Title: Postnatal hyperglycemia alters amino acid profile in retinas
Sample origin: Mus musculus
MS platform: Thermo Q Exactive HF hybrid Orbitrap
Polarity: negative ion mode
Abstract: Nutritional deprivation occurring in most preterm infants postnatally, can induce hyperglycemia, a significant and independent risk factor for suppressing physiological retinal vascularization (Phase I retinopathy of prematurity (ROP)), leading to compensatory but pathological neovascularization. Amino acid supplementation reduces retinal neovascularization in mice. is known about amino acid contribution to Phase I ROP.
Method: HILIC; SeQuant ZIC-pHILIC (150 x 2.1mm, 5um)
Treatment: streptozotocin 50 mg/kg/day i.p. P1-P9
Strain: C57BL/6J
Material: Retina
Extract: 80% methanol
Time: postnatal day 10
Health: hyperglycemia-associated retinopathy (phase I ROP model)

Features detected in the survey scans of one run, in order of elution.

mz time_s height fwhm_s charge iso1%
294.0487 421 4.5e4 16 - -
628.5278 421 4.0e4 16 - -
270.9752 422 1.8e5 18 - -
219.0128 422 1.2e5 19 - -
105.0446 422 7.7e4 12 - -
88.7917 422 6.5e4 15 - -
225.0622 422 5.3e4 9 - -
202.0725 422 4.6e4 24 - -
366.9631 422 4.4e4 17 - -
157.1316 422 4.3e4 23 - -
106.0593 422 4.2e4 22 - -
201.0771 422 3.9e4 18 - -
274.0754 422 3.1e4 14 - -
133.0508 424 1.5e5 18 - -
188.0602 424 1.0e5 13 - -
222.8628 424 8.0e4 18 - -
905.0664 424 5.2e4 19 - -
247.0443 424 3.8e4 10 - -
133.8869 424 3.7e4 20 - -
279.3462 424 3.4e4 18 - -
78.2936 424 3.4e4 17 - -
172.9861 424 3.1e4 13 - -
328.0397 424 3.1e4 12 - -
115.4425 424 2.8e4 18 - -
148.0505 425 1.8e5 13 - -
159.0665 425 1.7e5 9 - -
122.0347 425 1.7e5 6 - -
226.0827 425 1.5e5 16 - -
134.0348 425 1.4e5 9 - -
157.0508 425 1.3e5 18 - -
108.0191 425 1.3e5 10 - -
138.0661 425 1.2e5 11 - -
175.0616 425 1.2e5 11 - -
107.0239 425 1.2e5 12 - -
95.0239 425 1.2e5 10 - -
90.0101 425 1.1e5 13 - -
149.0457 425 1.1e5 16 - -
111.0552 425 1.0e5 9 - -
189.0772 425 9.9e4 15 - -
147.0665 425 9.6e4 21 - -
177.0772 425 9.3e4 14 - -
118.0398 425 9.0e4 14 - -
162.0662 425 8.8e4 15 - -
190.0724 425 7.5e4 20 - -
82.0286 425 6.5e4 8 - -
134.0712 425 6.0e4 17 - -
116.0242 425 5.8e4 16 - -
191.0929 425 5.7e4 9 - -
461.7704 425 5.6e4 19 - -
628.5184 425 5.1e4 15 - -
117.0194 425 5.0e4 12 - -
279.3428 425 4.4e4 20 - -
72.9919 425 4.3e4 12 - -
223.9632 425 4.0e4 29 - -
154.0610 425 3.7e4 24 - -
84.0192 425 3.7e4 10 - -
504.1398 425 3.6e4 19 - -
226.2673 425 3.6e4 17 - -
146.0348 425 3.4e4 13 - -
222.8659 425 3.3e4 9 - -
278.0699 425 3.2e4 10 - -
287.9893 426 1.6e5 15 - -
192.9972 426 7.1e4 13 - -
89.2542 426 6.2e4 15 - -
88.7922 426 4.9e4 18 - -
133.0302 426 4.2e4 17 - -
256.2358 426 3.1e4 70 - -
171.1015 426 2.8e4 9 - -
115.4437 426 2.7e4 10 - -
298.0236 426 2.5e4 8 - -
69.8360 426 2.4e4 16 - -
88.9623 427 1.2e5 15 - -
337.0155 427 1.1e5 11 - -
115.0195 427 1.0e5 18 - -
222.8604 427 7.7e4 18 - -
187.0879 427 6.4e4 13 - -
211.0079 427 5.9e4 21 - -
117.0544 427 5.4e4 18 - -
89.2556 427 5.3e4 16 - -
89.0831 427 5.1e4 10 - -
89.2552 427 4.4e4 14 - -
157.1306 427 4.1e4 21 - -
226.2701 427 4.1e4 17 - -
222.0112 427 2.9e4 8 - -
148.9901 427 2.9e4 13 - -
186.9994 427 2.7e4 8 - -
204.0868 429 1.6e5 14 - -
201.0567 429 7.5e4 14 - -
267.1097 429 5.3e4 13 - -
158.0461 429 5.1e4 22 - -
106.0199 429 4.8e4 18 - -
290.9826 429 4.7e4 17 - -
161.0444 429 4.6e4 19 - -
154.9462 429 4.3e4 15 - -
147.0288 429 3.4e4 23 - -
126.0297 429 3.3e4 14 - -
336.8982 429 3.3e4 10 - -
88.3860 429 3.1e4 19 - -
262.9771 429 2.9e4 11 - -
235.0388 430 5.7e4 17 - -
194.9389 430 4.0e4 14 - -
197.0048 431 1.9e5 13 - -
95.9790 431 1.3e5 102 - -
198.0775 431 6.6e4 4 - -
216.0881 431 6.1e4 4 - -
115.0752 431 5.5e4 154 - -
202.0727 431 5.4e4 4 - -
236.9977 431 5.1e4 9 - -
162.0774 431 5.1e4 20 - -
204.0505 431 4.1e4 14 - -
146.0712 431 4.0e4 4 - -
184.0615 431 4.0e4 5 - -
302.9699 431 2.1e4 6 - -
220.0081 432 1.4e5 10 - -
260.0959 432 6.8e4 13 - -
228.9313 432 3.1e4 8 - -
162.9590 434 5.8e4 9 - -
166.9563 434 5.4e4 11 - -
93.0175 434 2.9e4 5 - -
134.9720 434 2.6e4 11 - -
258.9206 434 2.0e4 8 - -
188.9384 435 4.4e4 8 - -
122.9664 435 4.0e4 9 - -
241.9902 435 2.9e4 9 - -
167.0565 435 2.4e4 30 - -
194.8677 435 2.4e4 13 - -
206.0459 435 2.2e4 7 - -
267.0468 436 1.5e5 13 1 7
105.9347 436 1.3e5 19 - -
83.0241 436 8.4e4 7 - -
313.9306 436 4.7e4 15 - -
237.0875 436 3.8e4 19 - -
146.9966 436 2.6e4 12 - -
215.0641 436 2.5e4 5 - -
196.8660 436 2.4e4 14 - -
127.8961 436 2.2e4 16 - -
184.9670 436 1.9e4 10 - -
125.8991 438 5.3e4 20 - -
125.8978 438 3.8e4 12 - -
329.0477 438 3.6e4 11 - -
236.9526 438 3.5e4 15 1 17
222.8605 438 2.2e4 10 - -
207.9443 438 1.9e4 8 - -
329.0849 438 1.9e4 12 - -
101.9797 439 4.6e4 11 - -
231.0980 440 7.7e4 22 1 12
93.0177 440 4.0e4 13 - -
374.0328 440 3.7e4 8 - -
74.0235 440 3.3e4 28 - -
339.9269 440 2.5e4 8 - -
237.9498 440 2.4e4 15 - -
236.9793 440 2.4e4 11 - -
254.0149 440 1.9e4 11 - -
236.0042 442 1.4e5 25 1 9
189.0031 442 1.3e5 17 1 6
209.9483 442 6.9e4 11 1 18
187.0351 442 6.5e4 13 - -
130.0594 442 6.2e4 14 - -
231.9429 442 6.2e4 8 - -
130.1135 442 5.4e4 9 - -
130.0588 442 4.9e4 14 - -
165.0311 442 4.5e4 19 - -
136.1000 442 3.4e4 18 - -
437.0283 442 3.3e4 9 - -
294.0939 442 3.3e4 15 - -
152.9181 442 3.0e4 18 - -
273.0758 442 2.8e4 15 - -
316.9208 442 1.8e4 7 - -
159.0665 443 4.9e4 14 - -
157.0509 443 4.5e4 11 - -
213.0122 443 3.5e4 12 - -
146.9323 443 2.7e4 13 - -
201.1123 443 2.7e4 18 - -
150.9199 445 7.3e4 15 - -
196.0719 445 4.5e4 14 - -
172.0618 445 2.7e4 16 - -
251.9993 445 2.6e4 11 - -
108.0384 445 2.5e4 14 - -
350.0814 445 1.9e4 11 - -
123.9876 446 1.9e5 16 - -
352.0508 446 1.5e5 17 - -
193.0708 446 7.8e4 18 - -
124.9828 446 5.7e4 11 - -
184.0718 446 2.7e4 14 - -
328.0995 446 2.7e4 10 - -
449.1162 446 2.5e4 14 - -
145.0508 447 1.3e5 15 - -
131.0351 447 9.4e4 11 - -
129.0181 447 8.8e4 14 - -
122.0348 447 5.5e4 14 - -
130.0400 447 4.7e4 11 - -
108.0191 447 4.1e4 14 - -
175.0616 447 4.0e4 15 - -
357.0889 447 3.5e4 18 - -
90.0086 447 2.9e4 14 - -
620.1318 447 2.4e4 12 - -
106.0200 447 2.1e4 12 - -
267.1498 449 1.5e5 8 - -
191.0300 449 9.2e4 14 - -
89.0379 449 8.7e4 13 - -
533.1850 449 5.4e4 11 1 24
411.1267 449 4.4e4 20 - -
97.0395 449 3.6e4 17 - -
150.0161 450 5.9e4 21 - -
68.0129 450 3.2e4 13 - -
265.1117 450 1.9e4 20 - -
204.0869 452 8.5e4 17 - -
176.0554 452 4.8e4 15 - -
281.2481 452 2.3e4 71 - -
331.0659 453 5.0e4 18 - -
222.8633 453 3.4e4 14 - -
290.0586 453 3.3e4 28 - -
423.0904 453 3.0e4 16 - -
134.0480 455 1.9e5 14 - -
136.0271 455 1.3e5 18 - -
386.1204 455 1.2e5 17 1 16
135.0578 455 9.2e4 9 - -
135.0022 455 9.0e4 10 - -
94.9630 455 3.1e4 18 - -
264.1087 456 1.8e5 18 - -
202.1076 456 1.3e5 18 1 9
135.0012 456 9.5e4 11 - -
158.1175 456 9.0e4 17 - -
129.0312 456 4.0e4 17 - -
664.1970 456 4.0e4 13 - -
418.0978 456 3.3e4 17 - -
220.1183 456 2.9e4 17 - -
267.3882 456 1.8e4 19 - -
128.0083 458 1.6e5 8 - -
738.2710 458 6.3e4 14 1 46
281.0885 458 3.3e4 13 - -
307.1046 458 3.0e4 15 - -
137.0232 458 2.6e4 10 - -
161.0638 458 2.2e4 18 - -
803.2364 459 1.6e5 15 1 37
160.0968 459 9.9e4 18 1 10
471.1926 459 6.4e4 14 - -
558.1400 459 4.4e4 21 1 31
267.3117 459 4.3e4 10 - -
131.0338 459 3.2e4 17 - -
307.0656 459 2.7e4 16 - -
230.0686 459 2.3e4 16 - -
357.1049 459 2.2e4 18 - -
128.0605 460 1.2e5 11 - -
149.0443 460 4.3e4 15 - -
825.2183 460 4.0e4 15 - -
478.1616 460 3.6e4 23 - -
461.1458 460 2.7e4 15 - -
222.8648 460 2.5e4 51 - -
372.0792 460 1.9e4 8 - -
135.0585 461 9.7e4 11 - -
116.9274 463 5.0e4 11 - -
108.0191 463 4.3e4 21 - -
118.9170 463 2.3e4 15 - -
538.1624 463 1.9e4 14 - -
557.1362 464 1.7e5 23 - -
302.0001 464 4.0e4 11 - -
280.0858 465 6.4e4 17 - -
303.0498 465 2.4e4 21 - -
920.3147 465 1.8e4 11 - -
145.0508 467 9.7e4 11 - -
253.0495 467 9.4e4 14 - -
267.1492 467 7.2e4 7 - -
388.1360 467 5.2e4 16 1 19
239.1396 467 1.9e4 93 - -
384.1523 468 1.9e5 13 1 15
652.2337 468 3.9e4 9 1 32
136.1000 468 3.5e4 13 - -
130.0596 468 3.1e4 14 - -
412.1107 470 1.4e5 9 1 15
455.1530 470 9.8e4 9 1 14
394.9854 470 6.1e4 11 - -
329.0476 470 2.6e4 16 - -
674.2155 470 2.0e4 9 - -
414.1264 471 8.0e4 15 1 14
91.0389 471 4.9e4 27 - -
406.1343 471 4.3e4 9 - -
93.0177 471 3.7e4 20 - -
182.0119 471 3.2e4 13 - -
130.1134 471 3.0e4 13 - -
250.0387 471 2.3e4 25 - -
468.1343 471 1.9e4 9 - -
145.0509 472 1.1e5 7 - -
89.0379 472 5.6e4 11 - -
171.0667 472 4.5e4 9 - -
157.0510 472 4.4e4 20 - -
266.9922 472 4.0e4 7 - -
173.0821 472 2.2e4 15 - -
82.0286 474 5.8e4 19 - -
220.0277 474 2.2e4 18 - -
217.8351 476 1.3e5 16 - -
188.9045 476 6.4e4 14 - -
199.0715 476 6.2e4 15 - -
318.7368 476 4.6e4 12 - -
94.9964 476 3.2e4 10 - -
316.7387 477 1.0e5 14 - -
192.0327 477 7.7e4 15 - -
146.0123 477 4.7e4 17 - -
610.2247 477 2.3e4 10 - -
206.8364 477 2.1e4 12 - -
98.0236 478 1.3e5 17 - -
320.1612 478 1.3e5 11 1 20
89.0083 478 5.0e4 16 - -
493.1454 478 4.6e4 17 1 28
146.0136 478 3.7e4 13 - -
104.0341 478 3.6e4 15 - -
317.9951 478 3.2e4 15 - -
351.1042 478 2.7e4 13 - -
524.2518 478 2.6e4 12 - -
282.0729 478 2.4e4 9 - -
293.0987 478 2.0e4 10 - -
168.0267 478 1.9e4 16 - -
203.0669 480 1.9e5 15 1 7
116.0341 480 1.9e5 15 - -
176.0013 480 1.9e5 13 - -
203.1338 480 8.1e4 8 - -
337.0440 480 6.4e4 15 1 13
284.0885 480 5.9e4 12 - -
74.0235 480 5.1e4 17 - -
224.8028 480 4.3e4 19 - -
100.0392 480 3.6e4 25 - -
322.0085 480 3.6e4 23 - -
231.0228 480 2.8e4 12 - -
188.0353 480 2.7e4 19 - -
140.0705 480 2.4e4 65 - -
226.8006 480 2.4e4 19 - -
336.0570 480 2.3e4 14 - -
320.0107 482 7.0e4 15 - -
393.0720 482 3.6e4 14 - -
471.1631 482 3.6e4 21 1 27
84.0443 482 2.5e4 17 - -
256.0948 482 2.1e4 12 - -
150.0384 483 1.8e5 16 - -
203.0305 483 7.8e4 21 1 12
148.0109 483 3.5e4 12 - -
372.1174 483 3.3e4 12 - -
352.1335 483 2.7e4 13 - -
173.0558 484 6.5e4 16 - -
286.0864 484 6.1e4 13 - -
142.0650 484 6.0e4 17 - -
145.0607 484 4.1e4 16 - -
374.1154 484 3.3e4 14 - -
124.9655 484 3.0e4 15 - -
149.0422 484 3.0e4 14 - -
288.0598 484 2.7e4 14 - -
159.0916 484 1.9e4 17 - -
136.0505 486 1.8e5 5 - -
131.0352 486 1.7e5 8 - -
91.0289 486 1.6e5 8 - -
121.0508 486 1.3e5 5 - -
133.0508 486 1.3e5 8 - -
120.0555 486 1.2e5 5 - -
338.0727 486 1.2e5 14 1 12
122.0348 486 1.1e5 5 - -
186.0777 486 1.1e5 8 - -
82.0399 486 1.1e5 7 - -
150.0661 486 1.0e5 7 - -
130.0398 486 9.3e4 5 - -
157.0509 486 9.1e4 4 - -
159.0666 486 8.7e4 8 - -
177.0772 486 8.1e4 7 - -
134.0348 486 7.5e4 8 - -
108.0191 486 7.0e4 7 - -
147.0665 486 6.9e4 8 - -
105.0446 486 6.7e4 8 - -
175.0616 486 6.5e4 7 - -
162.0662 486 6.2e4 7 - -
124.0505 486 6.1e4 8 - -
111.0552 486 6.1e4 5 - -
90.0086 486 6.1e4 7 - -
95.0238 486 6.0e4 5 - -
138.0661 486 5.7e4 10 - -
118.0398 486 5.7e4 8 - -
655.2268 486 5.1e4 11 1 39
68.0130 486 4.9e4 7 - -
172.0619 486 4.6e4 13 - -
190.0725 486 4.3e4 29 - -
97.0395 486 4.3e4 8 - -
148.0750 486 4.2e4 14 - -
156.0522 486 4.1e4 17 - -
153.0530 486 4.0e4 14 - -
209.9682 486 4.0e4 11 - -
134.0712 486 3.9e4 7 - -
216.0982 486 3.9e4 14 - -
216.0884 486 3.8e4 16 - -
117.0194 486 3.7e4 7 - -
213.0886 486 3.7e4 13 - -
161.0821 486 3.6e4 11 - -
94.9960 486 3.6e4 23 - -
173.0823 486 3.6e4 8 - -
341.1252 486 3.4e4 13 - -
202.0727 486 3.3e4 13 - -
84.0193 486 3.1e4 13 - -
320.0619 486 3.1e4 18 - -
146.0712 486 2.9e4 8 - -
144.0556 486 2.9e4 21 - -
162.0765 486 2.9e4 13 - -
174.0775 486 2.8e4 17 - -
165.0771 486 2.7e4 14 - -
125.9896 486 2.6e4 13 - -
